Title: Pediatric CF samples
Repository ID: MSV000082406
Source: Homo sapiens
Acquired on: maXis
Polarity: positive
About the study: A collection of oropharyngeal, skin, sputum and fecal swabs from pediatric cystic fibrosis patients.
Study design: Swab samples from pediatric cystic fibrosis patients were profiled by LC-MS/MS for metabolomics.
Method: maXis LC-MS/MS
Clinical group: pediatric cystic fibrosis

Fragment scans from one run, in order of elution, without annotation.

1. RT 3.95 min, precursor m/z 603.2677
209.0499	2
227.0587	13
228.0659	1
245.0686	30
246.0744	4
261.1042	2
263.0783	68
264.0822	6
281.0926	8
282.0992	1
337.1043	2
365.1351	3
397.1471	1
415.1629	100
416.1654	24
417.1680	4
433.1722	6
434.1815	2

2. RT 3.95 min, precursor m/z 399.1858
137.0456	2
155.0566	2
155.1043	1
167.0933	2
175.0818	1
181.0740	2
185.1014	3
191.0740	8
192.0780	2
193.0706	16
194.0693	3
195.0669	4
203.1080	3
211.0888	38
212.0895	4
213.0755	4
223.1074	1
227.0583	5
229.0906	100
230.0924	11
231.0881	11
245.0692	2
247.1024	73
248.1049	11
249.0974	12
250.0963	2
252.1153	2
263.0779	6
335.1680	2
337.1931	1
353.1848	2
359.1880	1
363.1652	1
381.1733	12
382.1736	2
399.1838	12

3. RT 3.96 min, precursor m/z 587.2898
190.0987	2
193.0806	3
197.0132	3
211.0832	3
223.1756	2
228.0711	2
229.0880	8
243.1054	2
245.0865	4
247.1012	13
248.0968	4
254.1117	2
259.0882	3
263.0791	9
271.1166	3
272.0647	3
285.0953	3
301.0272	2
303.0604	3
313.1391	2
337.1096	4
338.1189	3
365.1422	5
381.1744	16
382.1773	9
399.1854	100
399.2605	3
400.1850	36
401.1877	26
402.1409	2
402.1801	4
415.1539	3
416.1605	3
423.1856	3
442.1233	2
471.1241	4

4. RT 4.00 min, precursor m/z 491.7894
89.0614	19
107.0710	11
133.0840	100
145.0826	14
177.1164	17
181.0515	9
185.0797	11
257.1046	9
261.0311	12
261.1086	18
262.1181	12
265.1405	9
265.1652	10
279.1495	15
281.0252	12
287.1442	10
288.1558	16
297.1411	12
321.1299	10
329.0880	10
331.0751	12
335.1009	9
336.8686	10
337.1013	18
352.9283	10
363.0471	14
385.9656	15
415.2491	9
424.1687	16
425.0341	10
435.2176	18
441.2628	10
447.3137	10
463.1573	10
480.2576	10

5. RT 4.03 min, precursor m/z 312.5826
99.0444	3
101.0288	3
105.0349	29
107.0471	3
107.0889	4
120.0924	3
125.0583	5
132.0189	3
149.0589	100
150.9881	3
160.9877	3
161.0115	4
177.0685	3
178.0953	3
181.0489	28
182.0433	3
189.1264	3
191.0744	3
195.0312	2
195.0841	3
197.0084	10
212.0308	3
215.0225	13
228.0466	3
231.9773	2
233.1060	5
234.0378	2
237.0263	10
239.0000	4
247.0789	3
252.1282	3
267.0526	6
274.9673	3
282.0595	4
285.0637	5
295.2078	3

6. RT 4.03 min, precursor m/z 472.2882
97.0240	7
123.0387	7
133.0857	12
160.9894	8
179.0784	7
207.0132	7
207.0523	8
223.1363	8
230.0653	8
233.0791	57
233.1112	7
234.0810	8
251.0739	8
255.0565	12
259.0863	11
261.1053	100
262.1165	17
263.1273	57
264.1302	9
265.1400	24
281.1500	8
288.9980	7
293.9512	7
313.1189	7
327.0744	8
331.1873	10
338.1251	7
350.1783	7
365.1170	14
368.1482	7
379.1617	7
388.1016	12
421.2213	8
423.0083	7
437.1606	13
458.0795	10

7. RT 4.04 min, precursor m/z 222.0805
77.0353	5
87.0120	3
104.0265	3
104.9095	2
105.0350	51
105.0683	3
106.0375	12
119.0355	4
121.0305	3
123.0782	2
124.1219	3
139.0058	2
145.0132	2
147.0520	7
149.0565	15
160.9640	3
160.9897	2
163.0212	8
164.0278	6
165.0589	4
173.0176	3
181.0335	17
181.0881	3
182.0344	3
183.0325	5
183.0704	4
189.0365	4
199.0440	100
200.0467	28
200.9895	2
201.0419	16
203.0204	2
207.0490	9
207.0942	3
209.0465	3
216.0276	2

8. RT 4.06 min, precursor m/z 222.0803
77.0399	3
85.0121	1
95.0408	1
103.0218	2
105.0334	52
106.0361	4
119.0320	3
119.0872	1
121.0344	1
137.0412	1
145.0155	3
145.1038	1
146.0108	2
147.0474	1
149.0600	9
150.0615	2
163.0242	12
163.0684	1
165.0594	5
173.0197	3
174.0278	2
175.0151	1
181.0351	20
182.0357	4
183.0329	2
185.0841	1
190.0384	1
191.0388	2
191.0730	2
199.0441	100
200.0452	16
201.0424	14
207.0491	12
207.1277	1
209.0477	1
213.1039	1

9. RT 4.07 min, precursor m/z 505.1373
105.0320	3
149.0584	2
160.9902	21
179.0015	15
181.0375	4
197.0114	28
198.0176	2
215.0218	84
216.0244	3
217.0238	2
221.1077	2
233.0326	5
233.0760	7
234.0792	4
241.0342	3
249.0428	20
250.0417	3
267.0523	66
268.0578	9
285.0638	100
286.0668	11
287.0674	2
293.1311	3
295.0464	75
295.1515	8
296.0506	8
296.1556	2
298.0269	5
303.0724	2
307.0322	8
311.0797	2
313.0595	56
314.0639	8
315.0688	2
316.0366	4
438.9829	2

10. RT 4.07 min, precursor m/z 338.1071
77.0380	3
105.0330	69
106.0352	11
118.9999	6
137.0094	4
145.0185	4
149.0611	11
150.0615	6
160.9901	33
161.9945	7
163.0279	14
164.0314	4
164.9822	5
179.0004	31
180.0027	8
181.0025	3
181.0372	13
197.0110	34
198.0167	10
199.0467	4
200.0441	3
202.0167	6
207.0526	6
215.0227	100
216.0254	28
217.0197	5
219.0142	7
225.0598	6
233.0335	12
234.0357	4
241.0406	3
249.0379	5
267.0529	10
268.0540	6
285.0640	21
286.0670	13

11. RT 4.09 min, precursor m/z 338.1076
105.0334	87
106.0363	9
121.0672	5
122.0484	6
137.0130	6
145.0117	8
146.0186	7
149.0582	7
150.0610	5
160.9895	32
161.9950	6
163.0223	12
164.0324	6
179.0016	10
180.0088	5
181.0361	6
184.0221	5
197.0127	34
198.0141	10
199.0097	6
199.0433	16
207.0512	12
215.0208	100
216.0272	18
219.0123	14
225.0613	14
233.0288	6
267.0564	11
268.0555	9
269.0591	9
269.0843	12
271.0397	5
285.0629	21
286.0631	16
289.0544	5
318.2037	5

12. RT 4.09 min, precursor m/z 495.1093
107.0488	5
151.0395	14
178.9981	16
181.0452	14
183.0739	5
197.0102	17
199.0716	5
215.0210	100
233.0731	5
237.0885	12
241.0379	7
249.0392	18
250.0442	10
251.0998	9
261.1181	7
267.0529	46
268.0569	16
269.0497	5
279.1388	9
281.1036	5
283.1160	7
285.0157	6
285.0631	98
285.1160	5
286.0184	5
286.0701	11
287.0627	8
295.1410	5
297.1578	12
303.0273	35
305.0231	5
307.0303	5
311.0729	6
324.9973	5
380.1102	6
449.2055	5

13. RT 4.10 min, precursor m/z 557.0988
133.0873	21
139.0778	7
175.0971	8
177.1104	9
178.9973	7
199.0887	8
202.9981	7
208.0703	7
215.0213	18
215.0859	9
249.0447	8
259.0896	9
267.0522	21
278.8982	8
283.1014	9
285.0620	28
292.0601	7
303.9287	9
329.0784	7
345.1640	13
347.0152	25
348.0072	9
349.0764	8
349.1601	23
349.1939	14
349.9926	7
351.2134	8
365.0209	100
366.0266	16
367.0167	8
383.0313	7
385.1655	8
397.0148	8
401.1713	8
407.1316	8
441.2509	9

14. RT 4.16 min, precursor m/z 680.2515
118.0654	1
141.0978	1
149.0560	1
190.1230	2
212.0797	1
233.0794	2
243.0987	3
249.1383	2
250.1321	1
253.1767	1
274.8434	1
291.1472	1
295.0447	1
301.0804	2
324.7894	1
337.1044	53
337.1690	1
338.1066	12
341.2684	1
353.1215	1
363.1689	2
365.1355	100
365.2115	1
365.3009	2
366.1375	18
367.1425	5
367.2162	1
381.1101	1
399.0808	1
413.1613	1
424.0592	1
424.2018	1
432.1383	1
439.0166	2
610.5948	2
669.8745	1

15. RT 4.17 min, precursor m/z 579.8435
117.0939	8
133.0845	17
149.0547	8
177.1151	16
199.0591	9
233.0800	10
263.0877	34
263.1248	15
265.1097	9
265.1337	8
267.1251	16
267.1569	17
292.1624	7
325.1062	9
327.1945	8
330.0848	9
337.1018	100
337.1673	16
338.1053	42
339.0747	10
339.1061	10
339.1448	8
340.0585	12
353.1842	10
357.1072	8
365.1379	46
366.1384	31
367.1509	8
369.1111	8
369.2218	8
414.9387	9
417.0866	11
429.1827	9
438.9158	9
484.7203	9
513.7089	10

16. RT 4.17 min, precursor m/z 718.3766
175.1075	6
184.1177	6
211.1404	12
213.1497	8
221.0757	6
221.1050	7
233.0792	15
241.1415	6
262.1095	6
263.1386	100
323.1754	6
345.2260	6
350.1593	7
364.2043	9
376.1663	5
379.1694	7
451.0027	6
474.2770	8
474.7572	11
494.2839	8
499.3042	7
507.1794	7
509.1252	7
514.3209	8
520.2659	9
531.7723	7
557.8086	9
568.0722	6
574.3804	6
585.3010	11
587.3281	7
663.1007	6
684.3278	7
701.8716	7
706.9648	6
709.1180	6

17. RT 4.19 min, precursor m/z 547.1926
100.0456	1
125.1016	1
179.0692	1
185.1166	1
224.0981	1
233.0770	12
234.0865	2
263.0654	1
267.0461	1
275.1630	1
283.0777	1
305.1450	2
306.1487	1
337.1035	100
337.1679	1
338.1068	27
339.1162	4
365.1450	1
384.6905	1
413.0937	2
417.1703	1
425.7194	1
539.7196	1

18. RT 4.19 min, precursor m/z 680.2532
210.1872	1
245.0402	1
283.0975	1
289.1810	1
337.1019	48
338.1061	9
338.1469	2
365.1345	100
366.1382	26
367.1459	2
429.5101	1

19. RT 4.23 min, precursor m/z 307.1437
80.0514	3
84.9568	2
93.0676	2
99.0476	2
105.0012	3
129.9922	2
141.0508	3
155.0358	8
157.0349	2
164.9992	2
173.0470	30
174.0506	6
177.0185	2
185.0221	2
188.9723	2
191.0580	30
197.0660	3
200.0464	3
209.0682	100
210.0860	3
211.0724	3
212.0859	2
214.0967	2
215.0164	2
215.1212	3
227.0783	8
229.0712	2
232.0822	2
245.1005	2
256.0558	3
265.1793	2
273.0195	3
278.0458	3
279.1610	3
280.1385	2
295.2021	2

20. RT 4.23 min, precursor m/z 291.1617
110.0999	2
114.0886	2
115.0030	2
123.1262	2
133.0986	2
137.0284	2
145.0158	2
147.9776	2
157.0712	7
159.0629	2
173.0481	4
174.0480	3
174.0895	2
175.0794	13
175.1501	2
176.0824	4
177.0889	2
189.0544	2
191.0546	3
193.0904	100
194.0932	19
195.0876	11
199.0422	2
209.0670	9
215.0245	2
215.0940	3
231.1236	2
232.1104	9
239.0544	2
255.1418	4
273.1544	13
274.1533	4
275.0460	2
275.1551	5
284.9366	2
291.1609	3

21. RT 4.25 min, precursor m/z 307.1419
96.0887	1
105.0680	1
110.9741	2
116.1154	1
123.0797	1
143.0058	1
155.0369	16
157.0164	1
173.0478	15
179.0861	1
191.0578	40
192.0588	2
193.0625	1
198.0690	1
209.0687	100
210.0735	7
227.0796	8
227.1122	2
231.0896	1

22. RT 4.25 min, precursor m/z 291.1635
107.0829	2
120.0919	2
136.9113	2
139.0607	3
157.0717	6
158.0797	3
159.0650	5
159.1164	2
160.9873	2
173.0505	4
175.0798	21
176.0067	2
176.0838	5
177.0764	2
187.0809	2
191.0590	6
193.0911	100
194.0920	26
195.0929	14
209.0686	21
213.0954	3
215.0141	2
215.0934	2
219.1118	2
227.0818	3
231.1078	13
232.0879	3
233.1019	4
237.1340	6
247.0703	2
251.0764	2
255.1376	4
256.1451	2
273.1534	15
274.1573	2
275.1509	2

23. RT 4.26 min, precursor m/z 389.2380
121.0989	5
135.1163	5
145.0155	6
146.9989	6
149.0197	6
158.0733	5
159.0300	6
167.0709	5
175.0786	15
177.0811	5
181.0479	15
181.9728	6
185.0502	6
187.0866	5
191.0549	6
193.0457	6
193.0904	100
194.0877	10
195.0888	13
209.0693	27
210.0694	6
212.9187	6
213.0570	5
227.0813	5
231.1085	10
247.0739	5
249.1496	5
255.1391	12
263.1154	5
273.1536	22
287.0307	6
291.1636	12
293.1512	6
296.2243	7
311.0778	7
373.0648	5

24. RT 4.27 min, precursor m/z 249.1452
81.0708	7
83.0516	8
84.9584	7
84.9992	8
95.0116	7
97.0148	8
97.9645	4
103.0522	7
104.0615	5
105.0256	8
110.9776	6
116.0574	9
119.8890	9
133.0771	5
136.9243	5
137.0975	9
141.0734	6
145.0090	6
145.0728	5
151.0589	7
155.0381	12
160.9872	5
161.0081	7
173.0518	8
174.0512	5
175.0306	5
182.0104	6
184.9172	6
191.0260	5
191.0547	22
192.0223	5
193.0774	7
199.0419	6
205.0654	5
209.0682	100
227.0800	5

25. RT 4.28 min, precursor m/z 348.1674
83.0499	9
91.0499	12
95.0477	15
119.0877	8
125.1172	10
126.0986	7
147.0501	8
147.0798	7
147.1291	7
159.0497	7
171.0871	7
173.0441	7
174.0494	7
181.0323	7
183.0685	10
187.0618	8
191.0578	35
199.0453	10
209.0687	100
210.8865	8
213.0394	7
222.1178	10
225.0551	7
227.0601	7
227.0844	12
232.0975	10
233.0268	7
247.0549	8
249.0636	11
250.0973	10
251.0824	11
253.2895	7
265.0240	10
277.0875	10
278.1549	9
299.1056	7

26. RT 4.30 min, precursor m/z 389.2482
98.9755	5
110.0495	5
123.0448	7
133.0495	7
151.0522	7
164.0475	7
175.0798	6
175.1122	6
182.9610	7
185.0472	5
189.0054	5
190.9608	7
191.0584	9
194.0923	7
195.1018	6
209.0760	7
215.0289	6
223.0355	5
227.1091	6
230.9426	5
233.1102	11
237.0061	6
250.0947	5
256.8656	5
271.1407	5
273.1183	5
274.1555	7
301.1006	7
309.1057	6
319.1606	5
324.9936	7
327.1621	5
354.1584	6
375.1079	5
384.0998	7
389.2500	100

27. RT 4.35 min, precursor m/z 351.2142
105.0327	11
105.0676	7
109.0699	6
122.0348	9
148.9989	11
181.0295	12
189.0205	8
190.9516	7
191.1091	6
193.0132	6
193.0497	6
193.0746	5
194.0790	7
199.0541	9
207.0315	5
214.0959	6
214.8770	5
215.0249	15
218.0968	8
223.0637	8
227.1103	7
235.9364	8
254.0854	5
278.9433	7
279.1595	6
289.2058	7
292.9612	8
297.2221	6
305.1741	5
307.0331	6
322.1166	5
330.0571	5
330.9935	6
333.2035	6
349.1972	24
351.2144	100

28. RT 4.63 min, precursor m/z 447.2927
97.1005	6
142.9384	5
145.0499	5
149.0586	9
151.1108	6
161.1334	5
167.0366	5
174.7948	6
180.0708	5
181.0470	5
191.1197	5
202.0170	4
207.0251	5
215.1376	6
217.0872	5
221.1106	7
232.1368	8
235.1695	5
250.9865	6
260.0952	5
267.1191	5
274.9685	5
275.1094	4
278.0450	6
294.1836	4
313.0785	5
319.9995	7
327.8400	5
345.0343	8
373.1841	5
387.2415	5
417.2182	5
419.2524	4
444.3280	5
445.3331	6
447.2912	100

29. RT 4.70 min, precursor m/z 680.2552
201.1255	1
219.1336	1
337.1033	44
338.1058	12
339.1023	1
365.1349	100
365.1844	3
366.1404	22
367.1419	2
367.2051	1

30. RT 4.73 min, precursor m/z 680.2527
121.0331	1
121.0663	1
133.0940	1
177.0909	1
178.0961	1
181.0836	1
183.0665	1
183.1191	1
185.0884	1
185.1342	1
221.1389	1
232.1218	1
243.0997	1
253.1529	2
260.1582	1
261.1117	2
278.0642	1
284.1096	1
321.1927	1
335.1907	1
337.1036	53
337.1820	2
338.1091	13
343.1422	1
365.1351	100
366.1363	24
367.0969	1
367.1402	6
368.1770	1
383.2406	1
387.1340	1
444.1495	1
471.2841	1
537.5634	1
566.3699	1

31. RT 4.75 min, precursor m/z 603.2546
121.0626	3
167.0746	4
171.1018	3
179.1042	3
181.0845	4
182.0325	3
233.0770	3
261.1071	25
262.1184	7
278.8940	3
279.1110	3
291.0464	3
330.9669	3
332.9424	5
333.1900	3
337.1014	9
338.0910	3
348.0801	4
364.1715	3
364.2216	4
365.1341	100
365.2194	3
366.1364	38
367.1484	5
376.2456	3
386.9833	3
397.6992	3
433.1536	3
485.2212	3
508.9529	3
518.1050	3
523.0138	3
535.3207	3
537.1623	3
600.3455	3
601.2233	3

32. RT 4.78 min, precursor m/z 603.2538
125.0941	2
137.9815	2
158.1685	2
163.0767	3
171.0564	2
177.1078	2
180.8814	2
183.1006	2
192.0708	2
207.1376	3
207.1696	2
233.0815	2
243.1019	3
243.1974	2
261.1078	20
262.1146	4
263.1515	2
265.1711	3
268.0538	2
281.1526	2
289.1402	3
291.1608	3
337.1041	13
339.1142	2
347.1818	2
351.2085	2
365.1351	100
366.1364	17
367.1380	5
367.2276	2
393.1112	2
421.1517	2
475.0389	3
487.1191	2
508.1084	2
539.0394	2

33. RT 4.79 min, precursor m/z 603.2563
123.0437	1
164.1539	1
164.9220	1
215.0191	1
256.0496	1
261.1085	21
262.1078	5
287.9937	1
291.1526	2
293.1698	1
337.0984	2
347.1881	1
349.1897	2
365.1339	100
366.1382	27
367.1354	3
368.1466	1
447.1410	1
601.2814	1

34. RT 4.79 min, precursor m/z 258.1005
77.0396	4
79.0551	2
81.0296	2
89.0719	2
91.0583	2
105.0328	100
105.0640	2
106.0365	24
123.0418	4
124.9883	2
130.0755	2
135.0799	2
140.9832	2
151.0358	4
162.8853	2
163.0742	30
164.0757	9
173.0485	2
175.0029	2
179.0014	3
180.0322	2
185.1056	2
189.0430	2
196.1079	2
196.9769	2
197.0135	11
201.9821	2
202.0166	3
204.1445	2
209.0338	2
209.0730	3
215.0208	26
216.0264	2
229.0353	3
234.0411	2
239.1315	2

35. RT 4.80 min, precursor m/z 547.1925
105.0381	8
133.0829	8
143.1014	7
160.9916	11
165.0703	8
199.0431	12
233.0778	12
239.0740	10
240.0784	16
261.1104	82
262.1086	8
265.0990	10
269.0244	8
279.1149	10
291.0108	7
295.0805	27
306.0653	8
307.1032	90
307.1461	23
308.1001	28
309.1008	25
309.1635	10
309.2100	14
310.1696	8
311.1437	13
313.1184	8
327.1439	7
337.0477	7
337.1012	100
338.1073	20
355.0612	8
365.1276	8
417.0786	9
435.0541	8
509.1909	7
513.9379	9

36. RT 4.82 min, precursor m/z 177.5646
84.9477	7
96.9942	5
97.9919	14
105.0325	100
105.1241	7
108.0578	5
112.9923	7
115.0065	14
119.0824	9
128.0681	7
133.0150	9
149.0124	19
150.0986	6
151.0302	14
167.0205	16
169.0411	13

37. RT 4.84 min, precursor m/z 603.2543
197.0170	1
199.1337	1
223.1742	1
261.1095	24
365.1351	100
365.1931	2
366.1386	23
367.1442	3
370.1729	1
385.2110	1
498.5972	1

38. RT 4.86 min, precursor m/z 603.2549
167.0711	1
177.1072	1
212.9237	1
261.1090	22
285.0608	1
337.1046	2
362.0205	1
364.1836	1
365.1340	100
365.1959	1
366.1370	32
367.1373	3
379.9500	1
482.0101	1

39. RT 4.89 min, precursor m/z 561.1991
143.1031	4
160.9900	5
180.0022	6
197.0095	15
198.0139	6
201.0419	7
215.0242	50
233.0311	12
237.0391	5
255.0502	13
261.1102	30
262.1143	12
265.1222	5
277.0739	18
277.1560	4
283.0469	4
295.0854	45
296.0878	6
313.0593	3
313.0946	73
314.0986	8
315.0940	4
322.1129	4
323.0796	100
323.1467	7
323.1888	4
323.2130	3
324.0820	5
324.1854	4
325.2015	4
335.0580	4
341.0894	59
341.1353	4
342.0930	7
344.9854	4
433.0312	4

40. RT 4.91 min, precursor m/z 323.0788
117.0674	9
144.9985	6
149.0603	6
156.9877	4
160.9902	28
165.9931	10
172.1183	5
178.9990	39
179.0379	5
183.9842	6
184.0004	6
193.0090	6
195.0231	6
197.0101	35
198.0163	11
199.0049	4
199.0822	7
202.0132	6
203.0318	5
209.0680	8
214.9198	5
215.0224	100
219.1323	5
233.0329	24
234.0295	6
237.0524	4
257.0615	7
257.1280	4
263.1594	5
264.0182	4
274.1728	7
282.8918	4
